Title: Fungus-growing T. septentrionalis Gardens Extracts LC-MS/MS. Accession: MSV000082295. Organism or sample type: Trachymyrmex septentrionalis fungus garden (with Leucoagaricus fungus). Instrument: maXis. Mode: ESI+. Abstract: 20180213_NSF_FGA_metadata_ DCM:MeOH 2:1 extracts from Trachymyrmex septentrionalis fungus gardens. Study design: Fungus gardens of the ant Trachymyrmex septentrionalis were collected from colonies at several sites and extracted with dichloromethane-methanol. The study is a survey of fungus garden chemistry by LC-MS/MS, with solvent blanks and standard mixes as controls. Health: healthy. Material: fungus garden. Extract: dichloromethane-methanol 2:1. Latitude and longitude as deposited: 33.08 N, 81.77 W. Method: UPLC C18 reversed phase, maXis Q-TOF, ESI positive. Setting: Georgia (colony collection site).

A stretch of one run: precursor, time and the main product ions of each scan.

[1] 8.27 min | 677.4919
mzs = [98.9803,99.0802,107.0520,108.0826,111.0437,115.0711,117.0906,132.0587,157.1273,175.1295,209.1217,223.1006,226.1427,233.1776,243.2025,289.1770,309.2101,316.1511,337.2684,370.1582,406.1775,407.1916,425.3153,426.3407,445.2181,485.2666,567.0822,569.4352,572.3463,576.5164,577.5167,578.5028,616.3740,617.4006,674.4598,675.4711];
intensities = [0.219,0.411,0.314,0.461,0.172,0.419,0.579,0.200,0.151,0.399,0.194,0.176,0.149,0.329,0.165,0.161,0.165,0.155,0.252,0.169,0.380,0.151,0.209,0.153,0.176,0.159,0.211,0.333,0.151,0.182,0.211,0.215,0.252,0.215,1.000,0.705];

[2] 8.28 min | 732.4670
mzs = [184.0717,202.1552,220.1836,230.1148,251.1271,260.1659,261.1430,262.1761,273.1033,274.0465,279.1540,288.1545,306.1660,307.1674,324.1871,328.1465,342.7555,348.1785,361.2076,388.2033,421.2647,498.3474,559.3049,560.3105,561.3240,562.3179,589.5602,591.5811,620.3440,671.4680,672.3573,672.4401,673.4568,729.4910,730.9120,732.4682];
intensities = [0.157,0.027,0.027,0.024,0.038,0.235,0.027,0.034,0.024,0.027,0.042,0.065,0.233,0.053,0.074,0.031,0.024,0.033,0.024,0.033,0.025,0.030,0.025,0.060,0.032,0.027,0.026,0.040,0.027,0.036,0.043,0.091,0.069,0.028,0.033,1.000];

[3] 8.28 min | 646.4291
mzs = [115.0699,121.0076,151.1436,161.1311,197.0420,207.1353,217.0975,218.1220,223.0926,227.1033,232.1310,234.1487,235.1498,236.1488,262.1428,263.1485,264.1467,280.1532,290.8703,301.9797,303.1099,391.2022,400.2509,414.2502,422.1841,423.1979,474.2876,475.2717,526.3752,534.2971,535.2807,586.4055,587.4021,588.4180,644.4211,646.4231];
intensities = [0.032,0.019,0.025,0.017,0.019,0.038,0.018,0.023,0.021,0.020,0.024,0.130,0.048,0.018,0.113,0.029,0.018,0.082,0.023,0.018,0.021,0.051,0.017,0.033,0.032,0.025,0.109,0.036,0.021,0.048,0.019,0.171,0.051,0.030,0.068,1.000];

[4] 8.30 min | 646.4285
mzs = [99.0808,179.1039,186.0144,197.1508,207.1348,216.0974,219.1247,220.1266,234.1478,235.1494,235.1705,262.0930,262.1448,280.1554,281.1528,302.1299,302.1436,311.2464,362.1516,363.1668,391.2162,445.2851,460.2937,474.2860,476.2961,526.3930,534.3030,535.3024,584.3752,586.4095,587.4088,615.5703,625.5967,642.9390,644.4102,646.4271];
intensities = [0.019,0.024,0.017,0.017,0.049,0.038,0.034,0.017,0.170,0.035,0.026,0.017,0.033,0.144,0.019,0.019,0.022,0.016,0.042,0.025,0.028,0.017,0.015,0.125,0.020,0.025,0.207,0.033,0.015,0.239,0.053,0.015,0.021,0.017,0.020,1.000];

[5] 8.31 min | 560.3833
mzs = [133.0656,141.0498,147.1152,151.0694,164.1284,177.0850,179.0678,181.1181,197.0760,207.1226,208.1286,236.1258,275.1049,276.1196,281.1640,309.1991,318.1178,320.1798,334.1208,336.1024,336.1407,339.1118,388.2315,389.2348,391.1944,442.2855,446.2391,448.2064,448.2566,448.4273,449.2645,450.2700,451.2345,500.3453,558.3682,560.3839];
intensities = [0.031,0.031,0.030,0.059,0.035,0.280,0.079,0.048,0.113,0.035,0.056,0.173,0.032,0.041,0.056,0.043,0.054,0.026,0.100,0.035,0.070,0.035,0.040,0.027,0.027,0.031,0.046,0.035,0.385,0.028,0.098,0.082,0.029,0.076,0.078,1.000];

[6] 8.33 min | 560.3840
mzs = [99.0439,121.0240,145.0959,149.0563,150.1264,151.0677,153.0139,153.0867,165.0500,175.0735,177.0853,181.1284,193.1218,207.1277,208.1302,209.1443,235.0903,236.1257,267.1429,276.1179,318.1362,336.1376,337.1384,337.1976,353.2698,388.2401,400.1793,446.2630,447.2475,448.2554,449.2668,493.9898,498.3521,503.3294,558.3669,560.3802];
intensities = [0.021,0.022,0.027,0.018,0.029,0.018,0.020,0.023,0.020,0.023,0.105,0.034,0.044,0.020,0.066,0.025,0.020,0.128,0.020,0.036,0.035,0.086,0.040,0.026,0.020,0.109,0.022,0.033,0.031,0.274,0.059,0.022,0.034,0.039,0.125,1.000];

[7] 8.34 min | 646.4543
mzs = [113.0526,205.0825,207.1037,210.1080,223.0894,233.1284,235.1431,257.1269,262.1224,262.1819,265.1061,278.1172,278.1546,280.1566,311.0782,362.1517,389.2439,412.2635,414.2594,435.3159,472.2639,474.2278,474.2719,477.2413,527.3798,534.2886,584.3774,585.3599,586.3934,586.4326,587.3635,589.3934,643.4131,643.4728,644.2572,644.3735];
intensities = [0.310,0.386,0.457,0.258,0.794,0.255,0.414,0.328,0.472,0.294,0.365,0.543,0.288,0.356,0.325,0.252,0.285,0.313,0.322,0.242,0.436,0.285,0.393,0.319,0.497,0.847,0.325,0.322,0.788,0.411,0.396,0.310,0.463,0.264,0.433,1.000];

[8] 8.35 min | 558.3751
mzs = [143.0782,162.1423,170.0907,179.1131,190.1039,193.0545,203.0762,206.0583,211.0343,233.1407,234.0828,234.1101,236.1154,236.1367,251.1390,252.1168,254.1133,272.1471,273.1408,274.0831,290.1246,298.1544,305.1535,334.1510,386.2329,386.2597,387.2002,446.1209,446.1771,446.2428,447.1236,447.2543,447.2827,448.2236,500.3639,556.2851];
intensities = [0.137,0.173,0.145,0.139,0.154,0.162,0.153,0.184,0.183,0.173,0.141,0.550,0.491,0.311,0.153,0.192,0.162,0.215,0.169,0.382,0.132,0.181,0.139,0.198,0.200,0.235,0.177,0.134,0.619,1.000,0.220,0.154,0.164,0.571,0.207,0.132];

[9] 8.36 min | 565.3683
mzs = [112.0603,115.0238,121.0971,131.0547,148.1207,153.0912,169.0917,178.0807,180.0782,181.0804,190.1648,191.1454,197.0120,197.0824,198.0952,199.1024,205.1827,207.1336,234.1572,251.0457,252.1434,253.1485,276.1193,279.0982,280.1546,281.1764,339.1475,355.2312,391.2179,393.2293,451.2338,503.3482,505.3508,505.3739,562.4136,563.3680];
intensities = [0.067,0.064,0.074,0.060,0.057,0.075,0.088,0.062,0.089,0.116,0.059,0.074,0.058,1.000,0.130,0.084,0.074,0.077,0.128,0.081,0.062,0.059,0.059,0.064,0.059,0.098,0.067,0.078,0.170,0.125,0.133,0.095,0.089,0.103,0.082,0.642];

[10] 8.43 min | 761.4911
mzs = [95.0849,109.1013,121.1027,123.1128,125.0016,175.1494,184.0715,185.0636,185.0823,239.2022,239.2372,240.2540,245.2283,263.2376,313.2748,314.2721,326.2494,337.2765,338.2787,350.2224,350.2668,575.3784,575.5029,576.5074,577.4521,577.5062,758.4943,761.4946];
intensities = [0.046,0.032,0.071,0.047,0.030,0.037,0.929,0.060,0.053,0.040,0.069,0.047,0.054,0.058,0.055,0.051,0.033,0.073,0.062,0.037,0.072,0.070,1.000,0.491,0.056,0.106,0.037,0.065];

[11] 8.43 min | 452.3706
mzs = [95.0706,109.1047,114.0868,121.0916,136.1153,137.0959,137.1170,145.0589,150.0938,151.0855,155.1111,156.1099,164.1100,166.1062,168.1008,182.1116,186.1181,188.9736,190.0086,192.1049,192.1239,193.1078,196.1754,200.1103,200.1363,210.0976,210.1134,211.1228,220.9216,228.1209,302.1615,315.2078,367.2578,400.2262,413.2487,413.2979];
intensities = [0.120,0.139,0.301,0.149,1.000,0.238,0.131,0.175,0.499,0.184,0.314,0.089,0.499,0.123,0.250,0.412,0.108,0.108,0.136,0.108,0.101,0.108,0.152,0.145,0.143,0.263,0.457,0.150,0.079,0.102,0.193,0.104,0.088,0.099,0.175,0.092];

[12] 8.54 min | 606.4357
mzs = [175.1076,177.0866,179.1149,189.1242,190.1258,205.1170,217.1223,221.1135,235.1395,258.1457,259.1509,260.1670,264.1202,276.1563,277.1599,294.1696,295.1996,304.1512,322.1622,323.1632,336.1137,336.1818,337.1790,338.1941,364.1732,364.1989,365.1795,382.1837,434.2837,435.2947,448.3052,477.3621,494.3094,495.3197,559.4423,606.4337];
intensities = [0.117,0.132,0.104,0.154,0.386,0.125,0.556,0.109,0.286,0.713,0.231,0.166,0.130,1.000,0.268,0.366,0.410,0.159,0.503,0.374,0.123,0.734,0.171,0.103,0.277,0.132,0.161,0.173,0.539,0.304,0.229,0.144,0.154,0.108,0.174,0.764];

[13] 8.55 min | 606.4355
mzs = [121.1007,149.0934,177.0877,189.1227,190.1226,207.1403,217.1219,217.1587,219.1387,234.1507,235.1313,236.1376,245.1131,258.1483,259.1483,276.1598,277.1642,289.0710,294.1662,295.1499,295.2047,304.1454,322.1646,323.1613,336.1804,337.1872,356.1115,364.1736,382.1832,434.2325,434.2896,435.2915,449.3026,494.3067,541.4384,606.4351];
intensities = [0.074,0.055,0.075,0.101,0.242,0.050,0.192,0.110,0.086,0.047,0.388,0.073,0.047,0.443,0.162,1.000,0.058,0.066,0.078,0.051,0.219,0.117,0.643,0.122,0.546,0.050,0.046,0.128,0.166,0.065,0.309,0.087,0.051,0.104,0.052,0.447];

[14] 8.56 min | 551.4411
mzs = [137.1016,138.0851,151.1232,179.1163,180.0977,197.1237,198.1141,203.9566,225.0962,225.1214,226.1180,226.9364,229.1227,243.1310,244.1335,275.2481,285.2265,292.2171,298.2390,337.2482,338.2491,338.2701,338.3101,355.2549,356.2505,393.3377,424.3546,437.3001,439.3185,441.3119,467.3790,468.3841,469.3718,470.3748,494.9982,551.4420];
intensities = [0.055,0.089,0.184,0.230,0.137,0.136,0.064,0.071,0.055,1.000,0.178,0.055,0.055,0.202,0.115,0.072,0.064,0.055,0.064,0.183,0.102,0.080,0.066,0.571,0.064,0.061,0.069,0.056,0.227,0.061,0.410,0.096,0.075,0.065,0.056,0.089];

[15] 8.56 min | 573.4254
mzs = [125.0871,135.1160,149.0582,177.0842,178.0929,207.0970,213.0651,220.0679,220.0963,247.0839,247.1127,248.0912,259.1520,261.2039,265.1172,267.1518,274.1104,277.2229,283.1150,295.1983,296.1823,305.1946,309.1909,331.1640,331.2319,332.2207,337.2435,359.2359,361.3356,367.2083,367.2485,391.2747,461.2940,462.3152,465.2497,573.4229];
intensities = [0.153,0.163,0.210,0.847,0.098,0.154,0.121,0.105,0.109,0.105,0.100,0.399,0.131,0.154,0.194,0.121,0.096,0.099,0.210,0.114,0.144,0.116,0.096,0.108,0.281,0.188,0.096,0.327,0.093,0.099,0.115,0.095,0.456,0.198,0.134,1.000];

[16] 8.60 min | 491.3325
mzs = [163.1448,194.1151,241.2012,265.0722,267.0785,274.8329,281.8063,301.1745,306.0485,306.1424,312.0565,321.1271,368.2904,379.1637,379.2180,390.8064,447.7633,491.3310];
intensities = [0.052,0.117,0.103,0.120,0.087,0.115,0.107,0.172,0.092,0.060,0.077,0.095,0.037,0.122,0.371,0.052,0.076,1.000];

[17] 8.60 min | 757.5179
mzs = [184.0723,239.2331,263.2339,337.2763,575.5033,576.5102,757.5219];
intensities = [0.611,0.032,0.035,0.038,1.000,0.210,0.188];

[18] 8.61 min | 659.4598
mzs = [195.1042,202.0300,206.1242,207.1033,221.0791,222.0834,223.1435,239.0911,269.1471,280.0464,306.1393,334.1254,335.1500,335.2121,353.2085,359.2091,381.2666,382.2788,391.2293,417.2689,442.3214,442.9905,443.3326,461.1727,463.2532,465.3264,488.3181,547.3306,549.3378,577.4554,577.6371,578.4626,599.4316,600.4428,656.2886,659.4567];
intensities = [0.109,0.049,0.046,0.064,0.049,0.062,0.086,0.051,0.146,0.042,0.083,0.109,0.047,0.167,0.047,0.048,0.078,0.052,0.042,0.047,0.047,0.053,0.046,0.047,0.049,0.082,0.056,0.202,0.043,0.103,0.044,0.065,0.141,0.088,0.075,1.000];

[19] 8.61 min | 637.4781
mzs = [139.1199,141.1067,177.1416,205.1376,206.1131,223.1398,224.1471,251.1373,252.1200,269.1482,270.1447,275.1214,307.1989,311.1591,312.1568,353.2077,354.2074,363.2598,381.2725,382.2894,395.2882,396.2865,423.2859,424.2884,425.2901,441.2926,465.3315,466.2936,466.3316,467.2951,524.4073,526.3483,553.4156,554.4315,577.4627,637.4826];
intensities = [0.127,0.121,0.140,0.118,0.211,1.000,0.167,0.339,0.130,0.777,0.110,0.127,0.179,0.227,0.142,0.573,0.122,0.350,0.772,0.199,0.334,0.118,0.713,0.218,0.117,0.283,0.379,0.112,0.150,0.121,0.116,0.139,0.228,0.174,0.263,0.368];

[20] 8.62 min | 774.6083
mzs = [102.0540,123.1196,124.9971,139.1440,161.1312,176.9947,184.0709,185.0760,231.0996,259.2360,260.2528,273.2219,276.2661,277.2727,282.2869,293.0998,294.2831,295.1090,300.2920,339.1094,340.1292,350.2593,429.2236,565.5428,575.4980,576.5070,577.5082,595.5424];
intensities = [0.031,0.030,0.082,0.039,0.058,0.034,1.000,0.107,0.042,0.045,0.030,0.031,0.116,0.066,0.033,0.044,0.074,0.036,0.054,0.035,0.035,0.052,0.033,0.032,0.237,0.169,0.031,0.058];

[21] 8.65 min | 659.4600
mzs = [123.0373,163.1303,173.0815,179.0966,195.1009,210.0883,219.0675,221.0833,223.1390,231.1230,239.0901,242.1060,251.1385,269.1456,319.7453,334.1148,336.2012,353.1598,353.2068,360.2420,375.1951,381.2704,417.2735,442.2575,443.3241,444.3276,465.3434,547.3299,576.5082,577.4606,599.4454,600.4409,630.8303,656.4873,657.4769,659.4601];
intensities = [0.096,0.085,0.089,0.102,0.082,0.091,0.081,0.283,0.141,0.096,0.621,0.086,0.092,0.088,0.081,0.091,0.085,0.080,0.184,0.097,0.086,0.184,0.082,0.087,0.143,0.091,0.176,0.087,0.106,0.200,0.323,0.363,0.102,0.085,0.171,1.000];

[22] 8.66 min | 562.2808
mzs = [161.1245,189.1281,231.1693,233.1459,247.2052,248.2091,311.0489,356.1132,395.2956,448.2648,562.2742];
intensities = [0.031,0.044,0.084,0.044,1.000,0.245,0.033,0.120,0.056,0.036,0.151];

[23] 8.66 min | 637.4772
mzs = [133.0998,139.1201,177.1426,189.1208,205.1345,223.1097,223.1415,224.1448,246.1573,252.1174,269.1462,270.1432,279.1184,284.8120,304.1149,307.1987,311.1489,312.1566,335.1930,335.2646,336.2043,337.1776,353.2015,354.2195,381.2727,382.2719,383.3023,423.2883,441.2883,465.3309,466.3343,493.3990,577.4503,578.4661,579.4596,634.4302];
intensities = [0.188,0.211,0.238,0.162,0.279,0.188,1.000,0.464,0.147,0.350,0.627,0.332,0.282,0.201,0.155,0.309,0.147,0.149,0.405,0.231,0.245,0.156,0.485,0.162,0.863,0.234,0.163,0.318,0.162,0.929,0.312,0.155,0.398,0.275,0.206,0.153];

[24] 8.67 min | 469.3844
mzs = [147.1118,161.0557,191.1104,217.1617,336.0675,469.3860];
intensities = [0.076,0.037,0.028,0.104,0.069,1.000];

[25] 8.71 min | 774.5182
mzs = [95.0828,97.1009,98.0687,107.0859,109.0983,136.0497,175.1360,184.0726,184.1172,185.0777,249.1118,263.2314,288.1618,298.1377,316.1586,317.1520,323.1101,334.1686,343.2091,378.1924,447.2992,563.3807,575.5028,576.5031,589.5122,590.5312,602.3678,714.4924,771.5721,772.5139,774.5123];
intensities = [0.031,0.043,0.034,0.031,0.031,0.031,0.043,1.000,0.032,0.076,0.041,0.043,0.031,0.030,0.034,0.053,0.039,0.074,0.032,0.039,0.043,0.032,0.252,0.143,0.048,0.049,0.043,0.100,0.032,0.053,0.696];

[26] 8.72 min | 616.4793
mzs = [182.0537,185.0729,193.0491,194.1271,195.0647,203.0975,213.0795,221.1173,247.1691,254.1409,267.1458,271.1419,285.2446,295.1785,296.2222,306.2849,309.9512,328.9524,335.2342,345.2224,346.2209,349.1511,363.1658,373.2212,393.9750,415.4302,433.9743,494.0083,505.3343,536.4426,540.0029,540.0521,581.4515,613.4453,614.4338,614.8089];
intensities = [0.531,0.459,0.444,0.623,0.396,0.304,1.000,0.372,0.406,0.415,0.377,0.295,0.430,0.256,0.256,0.348,0.237,0.319,0.242,0.768,0.338,0.348,0.198,0.242,0.372,0.348,0.299,0.411,0.348,0.478,0.256,0.213,0.299,0.232,0.198,0.280];

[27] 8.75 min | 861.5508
mzs = [149.0591,163.1125,219.1729,267.1198,415.1748,416.1805,417.1834,471.2365,472.2404,473.2448,527.3000,528.3045,529.3066,563.2268,564.2336,581.2366,582.2480,583.3560,619.2888,620.2908,637.2880,638.2940,675.3513,676.3521,731.4122,732.4250,800.5267,861.5531];
intensities = [0.055,0.119,0.065,0.037,1.000,0.266,0.045,0.782,0.276,0.052,0.861,0.340,0.084,0.212,0.052,0.191,0.062,0.059,0.193,0.074,0.037,0.035,0.153,0.058,0.117,0.074,0.032,0.150];

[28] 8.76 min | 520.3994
mzs = [96.0435,107.0838,110.0618,110.0747,149.0920,163.1142,164.1127,181.1214,190.1219,191.1063,192.1141,208.1371,209.1137,232.1324,237.1251,250.1431,250.1936,251.1458,260.1280,278.1380,296.1487,297.1580,408.2751,520.4033];
intensities = [0.042,0.030,0.030,0.031,0.144,0.040,0.037,0.057,0.085,0.109,0.031,0.032,0.068,0.109,0.033,1.000,0.033,0.166,0.042,0.199,0.259,0.072,0.140,0.233];

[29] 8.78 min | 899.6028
mzs = [219.1716,220.1768,899.6036];
intensities = [0.952,0.132,1.000];

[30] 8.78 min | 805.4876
mzs = [107.0478,142.1643,149.0583,160.0804,163.1104,184.0704,219.1742,220.1750,267.1137,323.1782,332.2646,365.1864,415.1748,416.1824,433.1790,471.1747,471.2340,472.2376,473.2524,527.2938,528.2990,529.2961,530.2856,563.2288,564.2352,564.3107,581.2309,619.2851,620.2973,637.3184,675.3469,676.3633,731.4166,732.4337,747.5008,788.4709];
intensities = [0.032,0.034,0.144,0.032,0.214,0.114,0.039,0.033,0.079,0.042,0.032,0.085,1.000,0.240,0.048,0.039,0.749,0.253,0.057,0.767,0.206,0.038,0.034,0.193,0.063,0.035,0.033,0.099,0.059,0.046,0.097,0.059,0.108,0.042,0.030,0.044];

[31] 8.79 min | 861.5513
mzs = [149.0597,163.1096,205.1210,219.1008,219.1760,267.1213,283.0198,360.1715,415.1717,416.1762,417.1718,471.2343,472.2415,472.2979,473.2419,527.2983,528.3045,529.3175,563.2206,564.2262,575.4832,581.2356,582.2418,583.3683,584.3683,619.2925,620.2916,637.3059,675.3524,676.3516,677.3599,731.4077,732.4213,800.5051,858.5228,861.5412];
intensities = [0.085,0.082,0.057,0.037,0.084,0.066,0.048,0.038,0.980,0.248,0.062,1.000,0.241,0.044,0.072,0.888,0.379,0.042,0.263,0.080,0.054,0.251,0.126,0.066,0.049,0.163,0.072,0.063,0.143,0.067,0.048,0.126,0.100,0.047,0.055,0.067];

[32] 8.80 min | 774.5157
mzs = [109.1013,117.0843,121.1004,175.1299,184.0732,185.0754,242.1562,270.1541,276.2711,288.1328,306.1787,316.1634,332.1613,334.1599,353.1793,371.2546,390.2566,400.2556,425.3033,447.2905,448.2914,563.3658,575.5041,576.5024,590.5126,600.3500,602.3712,603.3936,621.4221,658.4403,662.3913,712.4689,714.4962,715.4977,772.4993,774.5112];
intensities = [0.037,0.059,0.043,0.062,0.955,0.056,0.040,0.055,0.042,0.046,0.095,0.052,0.038,0.166,0.075,0.038,0.044,0.036,0.037,0.094,0.041,0.046,0.332,0.138,0.042,0.054,0.052,0.045,0.093,0.044,0.046,0.058,0.160,0.130,0.162,1.000];

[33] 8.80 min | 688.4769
mzs = [163.1474,189.1493,207.1116,225.1120,244.1366,251.0897,251.1334,252.0942,262.1442,263.1445,269.0933,280.1503,288.1246,290.1410,305.1715,308.1499,323.1673,340.2203,354.2264,404.2357,498.3365,514.3190,516.3238,517.3457,572.3977,574.3316,575.3316,576.3477,577.3475,627.4647,628.4497,629.3860,629.4547,632.4426,686.4602,688.4783];
intensities = [0.020,0.027,0.019,0.021,0.030,0.109,0.021,0.023,0.040,0.047,0.024,0.047,0.026,0.040,0.031,0.136,0.023,0.021,0.020,0.025,0.023,0.056,0.125,0.051,0.020,0.036,0.024,0.121,0.039,0.020,0.232,0.020,0.114,0.026,0.094,1.000];

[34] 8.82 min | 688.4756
mzs = [105.0515,105.0686,184.0643,191.1471,200.1037,205.1508,216.1414,217.9895,232.1276,234.1465,244.1339,246.1434,251.0894,260.1258,262.1452,269.0959,280.1588,290.1253,299.1633,305.1672,308.1476,309.1516,362.2019,404.2014,431.2418,462.2070,516.3253,530.5134,562.4130,575.3427,576.3462,628.4538,629.4501,630.4417,686.4532,688.4761];
intensities = [0.021,0.020,0.024,0.021,0.028,0.022,0.035,0.024,0.023,0.036,0.052,0.027,0.199,0.022,0.075,0.042,0.025,0.036,0.024,0.029,0.130,0.047,0.022,0.035,0.029,0.019,0.133,0.044,0.020,0.024,0.105,0.274,0.108,0.047,0.147,1.000];

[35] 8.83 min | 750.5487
mzs = [123.1154,124.1236,140.0624,173.0807,175.0546,184.0728,242.1476,244.1664,255.1506,288.1560,296.1830,320.2548,332.1528,334.1628,352.1734,360.9614,361.2227,389.2109,463.3744,472.2545,496.3265,519.3635,563.4155,571.5122,579.3640,660.5400,705.5093,746.7543,750.5543];
intensities = [0.006,0.007,0.006,0.007,0.007,0.007,0.007,0.006,0.005,0.014,0.008,0.011,0.014,0.007,0.009,0.005,0.015,0.009,0.008,0.006,0.007,0.005,0.006,0.005,0.012,0.008,0.006,0.006,1.000];

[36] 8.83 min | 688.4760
mzs = [216.1399,217.1371,227.1036,234.1250,234.1560,244.1349,247.1513,251.0903,262.1429,273.1294,280.1586,290.1392,291.1403,305.1503,305.1777,308.1444,309.1525,381.2202,402.1912,404.2103,433.2653,480.3275,510.7149,514.3190,516.3224,517.3322,530.5234,548.5367,574.3359,576.3536,626.4418,628.4565,629.4610,630.4410,686.4615,688.4763];
intensities = [0.048,0.032,0.026,0.023,0.031,0.059,0.029,0.104,0.031,0.025,0.057,0.096,0.029,0.024,0.040,0.184,0.034,0.022,0.029,0.027,0.038,0.030,0.025,0.046,0.081,0.067,0.023,0.029,0.046,0.140,0.038,0.206,0.093,0.030,0.109,1.000];

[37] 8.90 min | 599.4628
mzs = [124.0849,150.0894,162.0429,163.1118,168.1044,182.0927,187.1331,190.1236,192.1348,193.1336,208.1639,209.1389,211.0111,218.1163,221.1549,227.0839,231.1760,236.1275,264.1185,265.1194,269.0952,282.1350,319.2220,323.2408,325.2159,338.1893,379.1885,416.2462,426.3342,433.3272,488.2784,488.3210,489.3305,490.3142,596.3923,599.4609];
intensities = [0.115,0.089,0.079,0.132,0.226,0.084,0.116,0.179,0.082,0.096,0.097,0.079,0.094,0.080,0.134,0.073,0.095,0.095,1.000,0.074,0.062,0.177,0.076,0.085,0.070,0.079,0.082,0.073,0.085,0.060,0.205,0.065,0.077,0.905,0.089,0.282];

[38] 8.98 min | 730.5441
mzs = [123.1160,125.0934,125.1273,133.0973,184.0716,184.1019,185.0738,193.0781,197.0842,198.0797,253.2644,266.2123,276.2670,294.2759,335.2260,337.2687,341.3156,369.1566,382.2199,383.2303,411.2957,442.2380,494.3523,531.5026,563.4162,589.4486,589.5174,590.5180,597.3906,616.3782,619.4048,671.4766,727.4888,727.5350,728.4791,728.5134];
intensities = [0.119,0.091,0.098,0.136,1.000,0.152,0.112,0.094,0.123,0.102,0.131,0.087,0.234,0.149,0.094,0.094,0.098,0.089,0.134,0.111,0.098,0.089,0.096,0.127,0.094,0.095,0.562,0.277,0.130,0.102,0.118,0.096,0.215,0.088,0.208,0.167];

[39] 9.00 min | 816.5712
mzs = [116.0674,138.0558,146.0724,163.1412,184.0708,217.1013,239.1049,291.2217,321.1460,331.1662,339.2870,364.1795,370.2284,374.1910,406.1618,438.2736,440.3175,443.2234,446.1838,472.1032,476.2617,477.2697,505.3523,551.3133,574.2922,575.5084,576.5248,603.5294,604.5401,620.3469,676.3486,727.3074,757.5452,813.5682,814.7438,816.5670];
intensities = [0.376,0.153,0.142,0.140,0.380,0.144,0.136,0.133,0.158,0.127,0.282,0.129,0.151,0.264,0.138,0.136,0.131,0.131,0.178,0.136,0.175,0.135,0.135,0.146,0.156,0.251,0.149,0.776,0.418,0.135,0.129,0.142,0.135,0.173,0.136,1.000];

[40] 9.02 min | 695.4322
mzs = [163.1485,175.1499,184.0619,211.1434,224.0895,231.1020,239.2366,240.2388,241.0742,245.2028,251.1398,266.0774,279.1415,293.2186,294.3469,317.1328,326.1605,333.1584,337.2830,338.2820,344.1800,352.1639,382.2773,436.2613,465.3197,495.3400,565.3882,575.5071,576.5014,579.0382,579.5308,597.4749,597.6204,599.4965,693.6628,695.4285];
intensities = [0.077,0.097,0.074,0.063,0.099,0.064,0.071,0.069,0.071,0.065,0.083,0.074,0.092,0.081,0.074,0.078,0.079,0.091,0.143,0.074,0.067,0.057,0.100,0.077,0.067,0.058,0.079,0.160,0.138,0.058,0.080,0.184,0.060,0.173,0.071,1.000];
